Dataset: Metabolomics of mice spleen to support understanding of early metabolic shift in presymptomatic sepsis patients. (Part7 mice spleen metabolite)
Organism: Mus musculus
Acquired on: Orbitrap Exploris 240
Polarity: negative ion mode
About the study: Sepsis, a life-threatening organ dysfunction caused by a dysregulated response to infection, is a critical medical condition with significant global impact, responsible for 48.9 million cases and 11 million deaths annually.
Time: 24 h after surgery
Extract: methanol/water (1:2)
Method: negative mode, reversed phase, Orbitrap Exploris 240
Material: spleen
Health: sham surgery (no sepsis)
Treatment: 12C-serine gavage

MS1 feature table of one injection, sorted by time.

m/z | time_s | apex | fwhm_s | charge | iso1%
130.087 | 251 | 1.5e5 | 5 | - | -
481.165 | 251 | 1.5e5 | 4 | 1 | 20
306.080 | 251 | 1.4e5 | 5 | 1 | 12
232.029 | 251 | 1.4e5 | 5 | - | -
462.240 | 251 | 1.4e5 | 4 | 1 | 26
507.037 | 251 | 1.4e5 | 5 | 1 | 18
937.389 | 251 | 1.4e5 | 4 | 1 | 48
369.115 | 251 | 1.3e5 | 4 | 1 | 21
248.023 | 251 | 1.2e5 | 5 | - | -
274.023 | 251 | 1.0e5 | 5 | - | -
219.983 | 251 | 1.0e5 | 6 | - | -
443.193 | 251 | 9.9e4 | 4 | 1 | 23
387.943 | 251 | 9.7e4 | 7 | 1 | 16
222.988 | 251 | 9.7e4 | 6 | - | -
314.114 | 251 | 9.7e4 | 6 | - | -
722.213 | 251 | 9.5e4 | 4 | 1 | 37
401.198 | 251 | 9.5e4 | 4 | - | -
87.925 | 251 | 9.4e4 | 7 | - | -
767.060 | 251 | 9.3e4 | 4 | 1 | 49
508.184 | 251 | 8.8e4 | 5 | 1 | 25
230.012 | 251 | 8.5e4 | 5 | 1 | 25
396.076 | 251 | 8.4e4 | 6 | 1 | 21
256.031 | 251 | 7.3e4 | 6 | - | -
571.132 | 251 | 7.1e4 | 5 | - | -
592.126 | 251 | 6.8e4 | 4 | - | -
213.010 | 251 | 6.5e4 | 5 | - | -
229.025 | 251 | 6.2e4 | 6 | - | -
574.288 | 251 | 5.9e4 | 3 | - | -
217.004 | 251 | 5.8e4 | 6 | - | -
89.941 | 252 | 1.1e5 | 6 | - | -
344.006 | 252 | 1.0e5 | 5 | - | -
608.122 | 252 | 8.5e4 | 6 | 1 | 33
293.008 | 252 | 6.8e4 | 6 | - | -
263.994 | 252 | 5.9e4 | 5 | - | -
89.024 | 252 | 4.7e5 | 16 | - | -
219.081 | 252 | 4.0e5 | 4 | 1 | 8
419.082 | 252 | 1.4e5 | 3 | - | -
288.995 | 252 | 8.0e4 | 6 | - | -
474.092 | 253 | 4.3e5 | 7 | 1 | 20
428.086 | 253 | 2.9e5 | 7 | 1 | 25
235.076 | 253 | 2.7e5 | 4 | 1 | 11
403.087 | 253 | 2.5e5 | 4 | 1 | 18
317.998 | 253 | 1.4e5 | 5 | - | -
273.015 | 253 | 1.1e5 | 7 | - | -
333.977 | 253 | 6.6e4 | 7 | - | -
126.881 | 254 | 1.6e5 | 8 | - | -
136.910 | 254 | 1.4e5 | 18 | - | -
307.969 | 254 | 1.1e5 | 4 | - | -
102.949 | 254 | 3.2e5 | 14 | - | -
160.842 | 254 | 2.5e5 | 3 | - | -
162.839 | 254 | 2.3e5 | 6 | - | -
342.997 | 254 | 2.0e5 | 4 | - | -
447.131 | 254 | 1.6e5 | 3 | 1 | 17
128.878 | 254 | 1.1e5 | 8 | - | -
389.003 | 254 | 1.0e5 | 4 | - | -
332.969 | 254 | 6.3e4 | 3 | - | -
362.042 | 255 | 1.8e5 | 3 | 1 | 14
352.013 | 255 | 1.5e5 | 3 | - | -
341.984 | 255 | 1.0e5 | 3 | - | -
160.893 | 255 | 7.1e4 | 11 | - | -
343.981 | 255 | 6.1e4 | 3 | - | -
187.109 | 255 | 6.0e4 | 4 | - | -
317.044 | 255 | 5.9e4 | 4 | - | -
156.895 | 255 | 5.8e4 | 11 | - | -
360.062 | 256 | 1.5e5 | 4 | 1 | 12
130.051 | 256 | 3.1e5 | 3 | 1 | 6
88.040 | 256 | 9.8e4 | 3 | - | -
380.886 | 256 | 7.8e4 | 4 | 1 | 14
274.974 | 257 | 3.3e5 | 3 | 1 | 9
234.956 | 257 | 2.0e5 | 3 | - | -
587.353 | 257 | 1.9e5 | 3 | 1 | 24
233.930 | 257 | 1.4e5 | 13 | - | -
279.954 | 257 | 1.4e5 | 4 | - | -
264.945 | 257 | 1.4e5 | 4 | - | -
179.936 | 257 | 9.0e4 | 10 | - | -
236.930 | 257 | 8.8e4 | 10 | - | -
516.925 | 257 | 7.9e4 | 3 | - | -
325.959 | 257 | 7.4e4 | 3 | - | -
136.028 | 257 | 7.3e4 | 3 | - | -
310.950 | 257 | 6.0e4 | 4 | - | -
173.093 | 258 | 9.8e4 | 4 | - | -
217.083 | 258 | 2.5e5 | 3 | - | -
117.019 | 258 | 1.5e5 | 4 | - | -
185.057 | 258 | 8.0e4 | 3 | - | -
808.419 | 259 | 1.9e5 | 3 | - | -
239.903 | 259 | 1.9e5 | 10 | - | -
221.842 | 259 | 1.1e5 | 7 | - | -
257.914 | 259 | 9.9e4 | 9 | - | -
762.413 | 259 | 7.3e4 | 2 | - | -
229.874 | 260 | 2.2e5 | 8 | - | -
256.955 | 260 | 9.7e4 | 9 | - | -
231.871 | 260 | 8.0e4 | 8 | - | -
248.904 | 260 | 7.1e4 | 9 | - | -
461.219 | 260 | 7.1e4 | 2 | - | -
160.842 | 260 | 3.2e5 | 6 | - | -
197.902 | 260 | 2.2e5 | 9 | - | -
205.840 | 260 | 1.7e5 | 5 | - | -
136.910 | 260 | 1.6e5 | 5 | - | -
180.900 | 260 | 1.6e5 | 5 | - | -
128.878 | 260 | 1.1e5 | 5 | - | -
183.848 | 260 | 9.8e4 | 5 | - | -
238.858 | 260 | 7.6e4 | 5 | - | -
163.847 | 260 | 7.1e4 | 4 | - | -
465.787 | 260 | 6.9e4 | 5 | 1 | 36
303.913 | 260 | 6.0e4 | 7 | - | -
217.866 | 261 | 4.0e5 | 6 | 1 | 2
162.839 | 261 | 3.1e5 | 6 | - | -
132.868 | 261 | 2.5e5 | 5 | - | -
336.859 | 261 | 2.0e5 | 5 | 1 | 8
207.837 | 261 | 1.9e5 | 4 | - | -
126.881 | 261 | 1.7e5 | 5 | - | -
170.871 | 261 | 1.5e5 | 5 | - | -
219.845 | 261 | 1.5e5 | 7 | - | -
155.874 | 261 | 1.4e5 | 6 | - | -
307.856 | 261 | 1.1e5 | 7 | - | -
157.872 | 261 | 1.0e5 | 5 | - | -
172.868 | 261 | 9.5e4 | 5 | - | -
187.861 | 261 | 9.5e4 | 7 | - | -
134.988 | 261 | 8.6e4 | 10 | - | -
223.902 | 261 | 8.0e4 | 9 | - | -
617.281 | 261 | 8.0e4 | 3 | - | -
511.793 | 261 | 7.9e4 | 5 | 1 | 27
199.899 | 261 | 7.8e4 | 9 | - | -
161.850 | 261 | 7.4e4 | 4 | - | -
238.875 | 261 | 7.0e4 | 5 | - | -
326.830 | 261 | 6.6e4 | 5 | - | -
189.858 | 261 | 6.4e4 | 5 | - | -
248.887 | 261 | 6.3e4 | 5 | - | -
182.897 | 261 | 6.2e4 | 5 | - | -
209.834 | 261 | 6.0e4 | 4 | - | -
187.873 | 261 | 6.0e4 | 5 | - | -
153.913 | 261 | 5.8e4 | 10 | - | -
134.865 | 262 | 1.9e5 | 5 | - | -
136.863 | 262 | 7.3e4 | 5 | - | -
831.397 | 262 | 6.8e4 | 3 | - | -
395.241 | 262 | 3.8e5 | 3 | 1 | 23
407.009 | 262 | 1.5e5 | 3 | - | -
350.948 | 262 | 1.4e5 | 3 | - | -
164.836 | 262 | 1.2e5 | 6 | - | -
396.980 | 262 | 9.1e4 | 2 | - | -
137.036 | 262 | 8.2e4 | 3 | - | -
362.042 | 263 | 4.6e5 | 3 | 1 | 13
341.984 | 263 | 4.2e5 | 3 | 1 | 20
352.013 | 263 | 3.5e5 | 3 | 1 | 11
315.204 | 263 | 2.3e5 | 3 | - | -
524.135 | 263 | 2.2e5 | 2 | - | -
340.076 | 263 | 1.4e5 | 2 | - | -
569.102 | 263 | 1.3e5 | 2 | - | -
362.012 | 263 | 1.1e5 | 3 | - | -
316.036 | 263 | 6.4e4 | 2 | - | -
264.057 | 263 | 6.0e4 | 3 | - | -
244.130 | 264 | 4.8e5 | 3 | 1 | 10
480.214 | 264 | 3.7e5 | 3 | - | -
345.214 | 264 | 2.6e5 | 3 | 1 | 15
376.079 | 264 | 2.1e5 | 3 | 1 | 15
317.044 | 264 | 2.0e5 | 3 | - | -
488.158 | 264 | 1.8e5 | 3 | 1 | 33
307.015 | 264 | 1.5e5 | 3 | - | -
319.045 | 264 | 8.2e4 | 3 | - | -
245.060 | 264 | 6.8e4 | 3 | - | -
325.082 | 264 | 6.1e4 | 3 | - | -
401.215 | 264 | 6.0e4 | 3 | - | -
485.226 | 264 | 3.2e5 | 3 | - | -
461.065 | 264 | 3.1e5 | 3 | - | -
506.063 | 264 | 2.3e5 | 3 | - | -
497.110 | 264 | 2.1e5 | 3 | 1 | 29
232.931 | 264 | 2.0e5 | 10 | 1 | 16
460.057 | 264 | 2.0e5 | 3 | - | -
358.047 | 264 | 1.8e5 | 3 | - | -
632.179 | 264 | 1.7e5 | 3 | - | -
367.000 | 264 | 1.7e5 | 3 | - | -
483.928 | 264 | 1.7e5 | 3 | 1 | 37
191.020 | 264 | 1.4e5 | 5 | - | -
218.117 | 264 | 1.3e5 | 3 | - | -
452.113 | 264 | 1.2e5 | 3 | - | -
487.082 | 264 | 1.1e5 | 3 | 1 | 36
443.232 | 264 | 1.1e5 | 3 | - | -
157.931 | 264 | 9.7e4 | 5 | - | -
229.937 | 264 | 9.0e4 | 6 | - | -
185.947 | 264 | 8.8e4 | 6 | - | -
334.005 | 264 | 8.0e4 | 3 | - | -
143.952 | 264 | 7.7e4 | 6 | - | -
155.119 | 264 | 7.4e4 | 3 | - | -
130.087 | 264 | 5.9e4 | 3 | - | -
582.280 | 265 | 4.4e5 | 3 | 1 | 30
324.989 | 265 | 4.2e5 | 4 | - | -
325.997 | 265 | 4.1e5 | 3 | 1 | 12
215.104 | 265 | 3.7e5 | 7 | 1 | 12
315.968 | 265 | 1.5e5 | 3 | - | -
229.083 | 265 | 1.3e5 | 2 | - | -
305.939 | 265 | 1.1e5 | 3 | - | -
370.994 | 265 | 7.9e4 | 5 | - | -
307.936 | 265 | 7.9e4 | 3 | - | -
425.922 | 265 | 7.5e4 | 3 | - | -
243.099 | 265 | 7.2e4 | 17 | - | -
302.136 | 266 | 2.5e5 | 3 | - | -
255.110 | 266 | 7.9e4 | 3 | - | -
401.129 | 266 | 6.7e4 | 3 | - | -
386.113 | 266 | 6.4e4 | 3 | - | -
329.930 | 266 | 1.7e5 | 2 | - | -
331.927 | 266 | 9.7e4 | 3 | - | -
303.982 | 266 | 7.6e4 | 3 | - | -
304.990 | 266 | 7.2e4 | 3 | - | -
349.988 | 267 | 3.9e5 | 3 | 1 | 14
231.099 | 267 | 3.3e5 | 3 | 1 | 8
339.959 | 267 | 2.5e5 | 3 | 1 | 10
217.083 | 267 | 1.9e5 | 3 | - | -
213.088 | 267 | 1.7e5 | 3 | - | -
731.383 | 267 | 6.9e4 | 3 | - | -
185.057 | 267 | 6.0e4 | 3 | - | -
364.003 | 268 | 4.7e5 | 3 | 1 | 14
89.024 | 268 | 4.3e5 | 5 | - | -
102.949 | 268 | 3.2e5 | 15 | - | -
353.974 | 268 | 3.1e5 | 3 | - | -
653.317 | 268 | 3.0e5 | 3 | - | -
316.036 | 268 | 2.8e5 | 3 | - | -
306.008 | 268 | 2.3e5 | 3 | - | -
173.093 | 268 | 1.8e5 | 3 | - | -
343.946 | 268 | 1.3e5 | 3 | - | -
345.943 | 268 | 9.2e4 | 3 | - | -
355.971 | 268 | 9.0e4 | 3 | - | -
490.119 | 268 | 7.7e4 | 3 | - | -
343.210 | 268 | 7.4e4 | 3 | - | -
308.977 | 268 | 6.8e4 | 3 | - | -
319.006 | 268 | 6.8e4 | 3 | - | -
162.839 | 268 | 2.6e5 | 8 | - | -
274.105 | 268 | 8.8e4 | 4 | - | -
408.086 | 268 | 8.7e4 | 3 | - | -
453.084 | 268 | 7.8e4 | 3 | - | -
157.872 | 268 | 7.6e4 | 8 | - | -
160.842 | 269 | 2.7e5 | 8 | - | -
136.910 | 269 | 1.9e5 | 7 | - | -
332.146 | 269 | 1.6e5 | 3 | - | -
180.900 | 269 | 1.5e5 | 7 | - | -
126.881 | 269 | 1.5e5 | 7 | - | -
170.871 | 269 | 1.2e5 | 8 | - | -
258.182 | 269 | 1.1e5 | 3 | - | -
172.868 | 269 | 9.4e4 | 7 | - | -
128.878 | 269 | 8.6e4 | 8 | - | -
187.861 | 269 | 7.2e4 | 8 | - | -
138.907 | 269 | 6.2e4 | 7 | - | -
665.064 | 270 | 3.0e5 | 3 | 1 | 30
354.178 | 270 | 1.5e5 | 3 | - | -
67.906 | 270 | 1.0e5 | 2 | - | -
343.995 | 270 | 1.0e5 | 20 | - | -
633.128 | 270 | 1.0e5 | 2 | - | -
329.220 | 270 | 9.1e4 | 2 | - | -
376.003 | 270 | 7.9e4 | 3 | - | -
257.078 | 270 | 7.5e4 | 2 | - | -
260.125 | 270 | 7.0e4 | 3 | - | -
247.094 | 271 | 2.4e5 | 3 | - | -
237.934 | 271 | 2.0e5 | 3 | - | -
247.962 | 271 | 1.8e5 | 3 | - | -
103.040 | 271 | 1.2e5 | 5 | - | -
239.931 | 271 | 6.0e4 | 3 | - | -
215.869 | 272 | 4.2e5 | 4 | - | -
125.873 | 272 | 3.6e5 | 4 | - | -
217.866 | 272 | 2.7e5 | 5 | - | -
127.870 | 272 | 2.3e5 | 4 | - | -
197.902 | 272 | 1.4e5 | 9 | - | -
205.840 | 272 | 1.2e5 | 3 | - | -
244.130 | 272 | 1.2e5 | 3 | - | -
207.837 | 272 | 1.1e5 | 4 | - | -
229.902 | 272 | 7.3e4 | 3 | - | -
236.930 | 272 | 7.3e4 | 37 | - | -
123.902 | 272 | 7.0e4 | 7 | - | -
429.247 | 272 | 3.9e5 | 3 | 1 | 20
137.899 | 272 | 2.2e5 | 9 | - | -
456.222 | 272 | 1.8e5 | 4 | 1 | 24
373.209 | 272 | 1.7e5 | 3 | - | -
387.225 | 272 | 1.2e5 | 2 | - | -
219.846 | 272 | 9.8e4 | 5 | - | -
179.936 | 272 | 7.5e4 | 35 | - | -
221.843 | 272 | 6.9e4 | 8 | - | -
231.871 | 272 | 6.6e4 | 4 | - | -
287.136 | 272 | 6.1e4 | 3 | - | -
286.141 | 273 | 2.1e5 | 5 | - | -
248.925 | 273 | 2.1e5 | 5 | - | -
250.922 | 273 | 1.4e5 | 3 | - | -
344.031 | 273 | 6.7e4 | 3 | - | -
278.896 | 273 | 6.4e4 | 3 | - | -
296.956 | 274 | 3.0e5 | 3 | - | -
313.959 | 274 | 2.2e5 | 3 | - | -
239.903 | 274 | 2.0e5 | 10 | - | -
108.020 | 274 | 1.9e5 | 3 | - | -
229.874 | 274 | 1.5e5 | 10 | - | -
221.947 | 274 | 1.4e5 | 10 | - | -
286.928 | 274 | 1.3e5 | 3 | - | -
152.023 | 274 | 1.3e5 | 3 | - | -
414.284 | 274 | 9.7e4 | 5 | - | -
134.988 | 274 | 8.6e4 | 11 | - | -
337.960 | 274 | 8.5e4 | 3 | - | -
276.899 | 274 | 8.2e4 | 3 | - | -
250.951 | 274 | 7.9e4 | 3 | - | -
396.881 | 274 | 6.6e4 | 2 | - | -
341.954 | 274 | 6.1e4 | 3 | - | -
288.120 | 274 | 1.7e5 | 3 | - | -
308.125 | 275 | 4.8e5 | 2 | - | -
376.057 | 275 | 1.6e5 | 2 | - | -
366.028 | 275 | 1.4e5 | 3 | - | -
362.051 | 275 | 1.1e5 | 3 | - | -
187.109 | 276 | 4.0e5 | 3 | - | -
356.000 | 276 | 1.3e5 | 3 | - | -
564.093 | 276 | 8.8e4 | 2 | - | -
357.997 | 276 | 8.2e4 | 3 | - | -
385.989 | 276 | 7.8e4 | 3 | - | -
228.099 | 276 | 5.8e4 | 3 | - | -
89.024 | 276 | 4.3e5 | 7 | 1 | 6
342.987 | 276 | 3.8e5 | 3 | - | -
540.044 | 276 | 3.5e5 | 3 | - | -
359.031 | 276 | 3.0e5 | 3 | - | -
111.020 | 276 | 2.7e5 | 3 | - | -
302.045 | 276 | 2.6e5 | 3 | - | -
383.990 | 276 | 2.5e5 | 3 | - | -
407.052 | 276 | 2.0e5 | 3 | 1 | 22
576.021 | 276 | 1.6e5 | 3 | - | -
488.917 | 276 | 1.5e5 | 3 | - | -
110.025 | 276 | 1.3e5 | 3 | - | -
405.901 | 276 | 1.3e5 | 3 | - | -
244.060 | 276 | 1.2e5 | 3 | - | -
403.903 | 276 | 1.1e5 | 3 | - | -
459.257 | 276 | 1.0e5 | 3 | - | -
338.184 | 276 | 9.5e4 | 3 | - | -
331.037 | 276 | 9.4e4 | 3 | - | -
331.061 | 276 | 8.8e4 | 3 | - | -
333.094 | 276 | 8.5e4 | 3 | - | -
371.921 | 276 | 8.5e4 | 3 | - | -
153.031 | 276 | 7.8e4 | 3 | - | -
332.959 | 276 | 7.5e4 | 3 | - | -
132.868 | 277 | 3.7e5 | 17 | - | -
359.109 | 277 | 1.2e5 | 3 | - | -
129.019 | 277 | 9.0e4 | 4 | - | -
390.934 | 277 | 5.9e4 | 3 | - | -
275.089 | 278 | 4.7e5 | 3 | - | -
364.003 | 278 | 1.1e5 | 3 | - | -
353.974 | 278 | 9.4e4 | 3 | - | -
136.863 | 278 | 8.6e4 | 17 | - | -
343.946 | 278 | 7.5e4 | 2 | - | -
429.986 | 278 | 8.3e4 | 2 | - | -
329.220 | 278 | 7.6e4 | 3 | - | -
283.070 | 278 | 5.9e4 | 2 | - | -
276.102 | 279 | 5.0e5 | 3 | - | -
344.031 | 279 | 2.4e5 | 3 | - | -
345.039 | 279 | 1.7e5 | 3 | - | -
201.124 | 279 | 1.1e5 | 2 | - | -
589.322 | 279 | 1.0e5 | 3 | - | -
436.093 | 279 | 9.7e4 | 3 | - | -
130.087 | 279 | 8.8e4 | 3 | - | -
369.979 | 279 | 8.8e4 | 3 | - | -
347.038 | 279 | 7.0e4 | 3 | - | -
371.976 | 279 | 5.9e4 | 3 | - | -
89.024 | 280 | 4.1e5 | 14 | - | -
302.136 | 280 | 2.7e5 | 3 | - | -
334.003 | 280 | 1.4e5 | 3 | - | -
162.023 | 280 | 1.4e5 | 3 | - | -
406.093 | 280 | 1.2e5 | 3 | - | -
274.141 | 280 | 1.2e5 | 3 | - | -
403.068 | 280 | 3.0e5 | 2 | - | -
393.040 | 280 | 2.0e5 | 2 | - | -
372.139 | 280 | 1.9e5 | 2 | - | -
757.915 | 280 | 1.5e5 | 3 | 2 | 88
260.940 | 280 | 1.3e5 | 3 | - | -
286.888 | 280 | 1.3e5 | 3 | - | -
250.911 | 280 | 1.2e5 | 3 | - | -
358.071 | 280 | 1.0e5 | 2 | - | -
385.008 | 280 | 8.5e4 | 2 | - | -
288.885 | 280 | 7.2e4 | 3 | - | -
296.917 | 280 | 7.1e4 | 3 | - | -
383.011 | 281 | 1.4e5 | 3 | - | -
902.435 | 281 | 1.2e5 | 3 | - | -
263.071 | 282 | 3.3e5 | 3 | - | -
245.060 | 282 | 2.9e5 | 3 | - | -
315.168 | 282 | 1.7e5 | 3 | - | -
332.147 | 282 | 1.1e5 | 3 | - | -
596.295 | 282 | 7.1e4 | 3 | - | -
419.990 | 282 | 3.2e5 | 3 | 1 | 18
464.988 | 282 | 2.2e5 | 3 | - | -
188.002 | 282 | 2.1e5 | 3 | - | -
404.205 | 282 | 2.0e5 | 3 | 1 | 20
565.921 | 282 | 1.4e5 | 3 | - | -
454.959 | 282 | 1.4e5 | 3 | - | -
444.930 | 282 | 1.2e5 | 3 | - | -
409.961 | 282 | 8.9e4 | 3 | - | -
446.927 | 282 | 8.1e4 | 3 | - | -
388.053 | 282 | 8.0e4 | 3 | - | -
161.045 | 283 | 2.7e5 | 3 | - | -
850.946 | 283 | 1.4e5 | 3 | 2 | 81
816.436 | 283 | 1.3e5 | 3 | - | -
304.151 | 283 | 8.4e4 | 3 | - | -
201.088 | 284 | 4.7e5 | 3 | 1 | 8
213.124 | 284 | 1.5e5 | 3 | - | -
403.105 | 284 | 8.5e4 | 3 | - | -
486.218 | 284 | 4.9e5 | 3 | 1 | 18
437.089 | 284 | 3.2e5 | 4 | 1 | 26
435.221 | 284 | 3.0e5 | 3 | - | -
418.231 | 284 | 2.2e5 | 3 | 1 | 15
372.225 | 284 | 1.9e5 | 3 | - | -
340.199 | 284 | 1.7e5 | 3 | - | -
427.060 | 284 | 1.6e5 | 4 | 1 | 26
348.008 | 284 | 1.4e5 | 3 | - | -
